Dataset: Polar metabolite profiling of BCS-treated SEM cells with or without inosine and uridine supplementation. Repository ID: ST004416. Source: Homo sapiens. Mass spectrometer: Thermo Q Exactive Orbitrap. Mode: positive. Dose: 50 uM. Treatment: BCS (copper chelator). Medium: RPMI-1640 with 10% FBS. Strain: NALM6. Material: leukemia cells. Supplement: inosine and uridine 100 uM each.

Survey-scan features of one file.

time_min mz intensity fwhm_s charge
9.26 776.082 2.4e5 18 -
9.26 77.454 2.3e5 12 -
9.26 418.119 1.8e5 13 -
9.26 347.097 1.6e5 9 -
9.26 380.118 1.5e5 15 -
9.26 420.319 1.3e5 15 -
9.26 428.384 1.1e5 9 -
9.28 532.120 4.6e5 15 -
9.28 514.118 4.1e5 16 -
9.28 266.087 3.3e5 56 -
9.28 276.090 2.5e5 21 -
9.28 160.060 2.4e5 39 -
9.28 166.014 1.5e5 18 -
9.28 127.050 1.4e5 22 -
9.28 171.096 1.4e5 83 -
9.30 128.034 5.4e5 46 -
9.30 757.089 5.1e5 16 -
9.30 215.055 3.6e5 16 -
9.30 460.203 2.6e5 91 -
9.30 245.077 1.7e5 29 -
9.30 504.089 1.7e5 16 -
9.30 256.094 9.9e4 8 -
9.32 719.082 7.2e5 14 1
9.32 348.070 5.2e5 24 -
9.32 263.076 5.2e5 68 -
9.32 301.066 3.9e5 20 -
9.32 372.039 3.0e5 22 -
9.32 216.050 2.5e5 25 -
9.32 126.055 2.3e5 103 -
9.32 813.682 1.9e5 69 -
9.32 733.556 1.6e5 41 -
9.32 853.113 1.6e5 14 -
9.32 193.159 1.5e5 142 -
9.32 290.268 1.3e5 28 -
9.34 319.077 9.9e5 23 -
9.34 184.066 8.5e5 22 -
9.34 233.066 8.5e5 15 -
9.34 325.076 5.4e5 30 -
9.34 235.092 5.3e5 18 -
9.34 187.071 4.3e5 14 -
9.34 496.108 4.1e5 14 -
9.34 77.455 4.0e5 10 -
9.34 138.043 3.4e5 16 -
9.34 491.076 2.6e5 14 -
9.34 178.071 2.6e5 42 -
9.34 130.055 2.5e5 21 -
9.34 249.000 2.4e5 16 -
9.34 113.023 2.3e5 27 -
9.34 97.026 2.3e5 15 -
9.34 130.045 2.2e5 18 -
9.34 424.089 2.1e5 28 -
9.34 211.045 2.0e5 16 -
9.34 838.118 1.7e5 9 -
9.34 722.508 1.5e5 127 -
9.34 323.108 1.5e5 15 -
9.34 106.086 1.4e5 38 -
9.34 436.108 1.2e5 20 -
9.36 97.028 8.3e5 17 -
9.36 193.054 6.4e5 22 -
9.36 324.092 5.8e5 33 -
9.36 130.052 5.4e5 9 -
9.36 215.016 3.2e5 20 -
9.36 285.094 2.9e5 186 -
9.36 170.118 2.0e5 255 -
9.36 451.119 1.7e5 20 -
9.36 208.169 1.6e5 43 -
9.36 130.090 1.6e5 10 -
9.36 134.064 1.5e5 15 -
9.36 121.069 1.4e5 15 -
9.37 245.065 3.1e5 33 -
9.37 381.042 2.8e5 23 -
9.37 164.055 2.2e5 31 -
9.37 125.076 2.1e5 23 -
9.37 190.107 2.0e5 154 -
9.37 163.075 1.7e5 45 -
9.37 144.029 1.7e5 47 -
9.37 259.128 1.5e5 8 -
9.37 386.092 1.4e5 18 -
9.37 100.039 1.3e5 51 -
9.37 141.066 1.0e5 10 -
9.37 199.144 1.0e5 28 -
9.39 156.029 7.1e5 28 -
9.39 228.071 6.5e5 20 -
9.39 208.045 5.0e5 36 -
9.39 146.045 4.6e5 37 -
9.39 387.010 3.7e5 15 -
9.39 132.029 3.4e5 21 -
9.39 292.113 2.4e5 20 -
9.39 215.066 2.3e5 23 -
9.39 407.107 2.1e5 16 -
9.39 307.077 2.0e5 23 -
9.39 392.118 1.5e5 23 -
9.39 414.059 1.5e5 18 -
9.39 410.373 1.4e5 268 -
9.39 193.034 1.4e5 16 -
9.39 447.074 1.3e5 8 -
9.39 241.031 1.3e5 9 -
9.39 700.107 1.3e5 8 -
9.39 285.071 1.2e5 8 -
9.41 336.326 3.0e5 223 -
9.41 400.254 1.9e5 99 -
9.41 245.194 1.8e5 143 -
9.41 512.055 1.6e5 12 -
9.41 524.106 1.1e5 17 -
9.43 291.082 7.7e5 14 -
9.43 122.081 4.0e5 288 -
9.43 157.013 3.5e5 18 -
9.43 337.087 3.2e5 20 -
9.43 472.129 3.1e5 75 -
9.43 427.031 2.1e5 18 -
9.43 249.045 1.8e5 14 -
9.43 188.092 1.7e5 114 -
9.43 158.045 1.4e5 60 -
9.43 345.043 1.2e5 16 -
9.45 262.103 6.2e5 18 -
9.45 288.071 5.1e5 15 -
9.45 204.050 4.5e5 14 -
9.45 607.101 2.6e5 12 -
9.45 375.091 1.8e5 49 -
9.45 250.056 1.6e5 19 -
9.45 379.027 1.5e5 12 -
9.45 182.081 1.4e5 72 -
9.45 127.039 1.3e5 29 -
9.45 312.114 1.3e5 79 -
9.45 746.567 1.2e5 53 -
9.45 163.112 1.1e5 20 -
9.45 420.319 1.1e5 38 -
9.47 363.053 8.4e5 33 -
9.47 428.083 5.3e5 20 -
9.47 446.094 2.3e5 22 -
9.47 234.061 2.3e5 39 -
9.47 203.066 2.2e5 35 -
9.47 251.087 2.1e5 14 -
9.47 194.055 1.6e5 15 -
9.47 164.008 1.5e5 20 -
9.47 507.078 1.3e5 15 -
9.47 133.069 1.1e5 6 -
9.49 112.039 1.0e6 101 -
9.49 402.087 6.2e5 7 -
9.49 221.077 5.4e5 16 -
9.49 384.076 5.2e5 9 -
9.49 407.043 3.7e5 12 -
9.49 90.091 3.0e5 119 -
9.49 295.113 2.4e5 20 -
9.49 216.087 1.9e5 8 -
9.49 213.087 1.2e5 16 -
9.49 194.066 1.1e5 16 -
9.49 195.076 1.1e5 17 -
9.49 172.060 1.1e5 8 -
9.49 704.576 9.4e4 12 -
9.51 70.065 1.5e5 48 -
9.51 210.076 1.4e5 14 -
9.51 323.060 1.3e5 43 -
9.51 295.211 1.2e5 32 -
9.51 217.082 1.1e5 22 -
9.53 358.097 8.5e5 25 1
9.53 186.062 3.3e5 17 -
9.53 246.985 3.3e5 14 -
9.53 141.041 2.0e5 19 -
9.53 680.479 1.4e5 121 -
9.53 216.196 1.2e5 29 -
9.53 422.338 1.2e5 73 -
9.53 168.029 9.8e4 9 -
9.55 236.076 4.0e5 16 -
9.55 314.108 3.2e5 36 -
9.55 281.140 1.4e5 90 -
9.55 123.092 1.2e5 60 -
9.57 264.071 3.1e5 38 -
9.57 379.086 1.7e5 35 -
9.57 230.175 1.2e5 148 -
9.57 198.076 1.1e5 12 -
9.57 286.055 9.7e4 12 -
9.59 248.087 3.1e5 23 -
9.59 184.008 2.1e5 20 -
9.59 790.621 1.3e5 38 -
9.59 444.331 1.3e5 106 -
9.59 297.134 1.3e5 141 -
9.61 244.045 1.7e5 23 -
9.61 391.086 1.4e5 57 -
9.61 260.053 1.3e5 13 -
9.61 166.086 1.3e5 119 -
9.61 328.109 9.7e4 14 -
9.62 243.026 7.1e5 15 -
9.62 184.049 4.9e5 19 -
9.62 335.096 2.6e5 25 -
9.62 145.049 1.8e5 15 -
9.62 353.107 1.6e5 27 -
9.62 212.032 1.3e5 13 -
9.62 394.352 1.2e5 114 -
9.62 224.055 1.2e5 12 -
9.62 361.076 1.2e5 56 -
9.62 164.128 1.1e5 50 -
9.62 231.061 1.1e5 26 -
9.62 213.160 1.1e5 50 -
9.62 350.326 9.6e4 29 -
9.62 155.107 8.8e4 19 -
9.64 261.060 4.6e5 21 -
9.64 283.018 4.0e5 15 -
9.64 302.243 1.3e5 31 -
9.66 173.201 2.6e5 379 -
